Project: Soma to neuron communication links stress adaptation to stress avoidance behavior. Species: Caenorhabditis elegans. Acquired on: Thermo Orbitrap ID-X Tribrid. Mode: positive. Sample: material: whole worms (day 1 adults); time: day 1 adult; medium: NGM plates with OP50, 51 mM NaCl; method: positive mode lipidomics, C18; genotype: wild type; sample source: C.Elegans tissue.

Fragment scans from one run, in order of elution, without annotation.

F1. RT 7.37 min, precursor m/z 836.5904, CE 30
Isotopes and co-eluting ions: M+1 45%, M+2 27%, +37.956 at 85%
184.052 [48], 184.073 [1000], 197.059 [27], 621.538 [26], 778.536 [30], 807.620 [23]

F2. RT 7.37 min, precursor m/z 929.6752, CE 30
132.923 [346], 184.074 [1000], 195.821 [394], 245.956 [353], 307.144 [383]

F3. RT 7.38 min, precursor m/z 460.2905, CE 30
67.079 [370], 81.007 [403], 86.013 [446], 88.112 [412], 159.065 [1000], 237.077 [425], 383.316 [561], 388.788 [438]

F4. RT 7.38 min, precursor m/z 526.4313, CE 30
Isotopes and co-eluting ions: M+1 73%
56.907 [289], 89.059 [650], 133.086 [1000], 200.129 [292], 327.198 [369]

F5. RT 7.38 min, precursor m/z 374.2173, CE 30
83.043 [898], 150.662 [960], 183.849 [848], 288.979 [1000], 295.528 [892]

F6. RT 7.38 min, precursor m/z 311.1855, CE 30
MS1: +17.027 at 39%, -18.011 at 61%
55.394 [1000], 82.919 [891], 116.749 [930], 163.909 [793]

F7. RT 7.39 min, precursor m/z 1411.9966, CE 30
184.075 [1000], 291.760 [314], 397.434 [360], 1037.384 [433]

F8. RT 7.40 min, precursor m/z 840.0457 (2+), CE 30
184.073 [1000], 192.663 [58], 352.835 [65], 463.118 [59], 524.310 [77], 667.472 [118], 791.478 [72]

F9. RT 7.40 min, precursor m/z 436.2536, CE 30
63.619 [296], 115.919 [277], 126.279 [277], 149.024 [1000], 167.035 [463], 195.757 [289]

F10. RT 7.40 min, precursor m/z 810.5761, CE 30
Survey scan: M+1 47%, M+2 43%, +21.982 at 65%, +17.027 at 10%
86.096 [71], 146.982 [96], 184.073 [1000], 185.077 [94], 629.453 [170], 753.462 [28]

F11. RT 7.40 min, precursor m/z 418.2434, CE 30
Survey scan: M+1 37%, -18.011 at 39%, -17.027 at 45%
56.912 [660], 88.112 [1000], 123.080 [710], 279.100 [714], 309.294 [662]

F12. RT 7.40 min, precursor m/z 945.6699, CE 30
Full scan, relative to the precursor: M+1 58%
146.117 [90], 184.073 [1000], 302.009 [139], 543.698 [99], 600.616 [124], 671.832 [99], 857.027 [109]

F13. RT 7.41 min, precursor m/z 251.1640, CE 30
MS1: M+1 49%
53.088 [944], 59.631 [936], 60.595 [1000], 81.951 [885], 210.197 [928]

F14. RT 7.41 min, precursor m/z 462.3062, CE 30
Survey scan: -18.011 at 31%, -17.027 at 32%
88.111 [1000], 167.315 [923], 306.177 [938], 336.472 [974], 427.668 [939]

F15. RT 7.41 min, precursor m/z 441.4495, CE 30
91.788 [973], 149.716 [852], 277.782 [1000]

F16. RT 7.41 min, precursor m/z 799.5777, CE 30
86.096 [95], 146.982 [243], 184.073 [1000], 185.077 [74], 367.281 [46], 514.087 [52], 557.973 [50], 617.453 [477], 741.440 [127]

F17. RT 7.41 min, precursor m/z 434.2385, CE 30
62.906 [927], 79.979 [999], 88.111 [1000], 99.044 [962], 203.917 [848]

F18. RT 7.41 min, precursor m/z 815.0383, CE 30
146.982 [111], 184.073 [1000], 185.077 [82], 631.458 [79], 755.442 [60], 785.613 [51]

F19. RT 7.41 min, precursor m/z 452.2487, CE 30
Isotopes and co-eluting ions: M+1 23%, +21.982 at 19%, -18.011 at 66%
68.491 [808], 75.772 [896], 128.321 [1000], 177.721 [842], 390.490 [961]

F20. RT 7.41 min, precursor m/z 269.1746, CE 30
57.502 [865], 71.824 [922], 78.901 [917], 144.452 [960], 153.318 [909], 193.440 [851], 250.868 [1000]

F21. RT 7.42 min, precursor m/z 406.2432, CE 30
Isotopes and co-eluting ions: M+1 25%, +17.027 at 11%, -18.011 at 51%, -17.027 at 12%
69.181 [821], 97.003 [938], 105.495 [1000], 201.587 [913], 241.822 [811]

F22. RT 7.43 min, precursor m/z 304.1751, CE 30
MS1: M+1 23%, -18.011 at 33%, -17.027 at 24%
75.044 [817], 105.912 [928], 124.738 [1000]

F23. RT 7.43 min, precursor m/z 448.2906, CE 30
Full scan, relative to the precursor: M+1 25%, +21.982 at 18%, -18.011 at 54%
58.087 [327], 69.905 [304], 88.112 [1000], 118.992 [347], 247.052 [315], 364.883 [416], 380.154 [399]

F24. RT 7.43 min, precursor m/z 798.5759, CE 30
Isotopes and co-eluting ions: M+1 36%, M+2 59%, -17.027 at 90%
86.110 [52], 130.377 [45], 176.767 [52], 184.073 [1000], 219.445 [50], 223.718 [52], 243.609 [50], 277.294 [46]

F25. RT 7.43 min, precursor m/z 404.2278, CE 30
58.317 [468], 88.112 [1000], 114.807 [533], 126.976 [554], 127.076 [551]

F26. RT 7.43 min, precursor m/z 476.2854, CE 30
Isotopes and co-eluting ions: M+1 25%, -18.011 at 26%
64.425 [799], 74.279 [831], 98.642 [773], 104.470 [819], 144.820 [807], 432.493 [887], 467.915 [1000]

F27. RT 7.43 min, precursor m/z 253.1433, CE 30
51.899 [997], 53.051 [1000], 61.874 [938], 200.745 [859]

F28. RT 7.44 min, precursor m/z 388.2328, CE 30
88.112 [1000], 105.500 [300], 210.165 [408]

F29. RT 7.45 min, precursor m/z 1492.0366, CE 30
184.073 [1000], 198.089 [11], 306.890 [11], 498.772 [11], 740.524 [41], 752.516 [54]

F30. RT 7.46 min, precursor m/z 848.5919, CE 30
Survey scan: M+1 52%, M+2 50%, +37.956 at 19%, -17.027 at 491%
104.804 [55], 115.686 [53], 184.073 [1000]
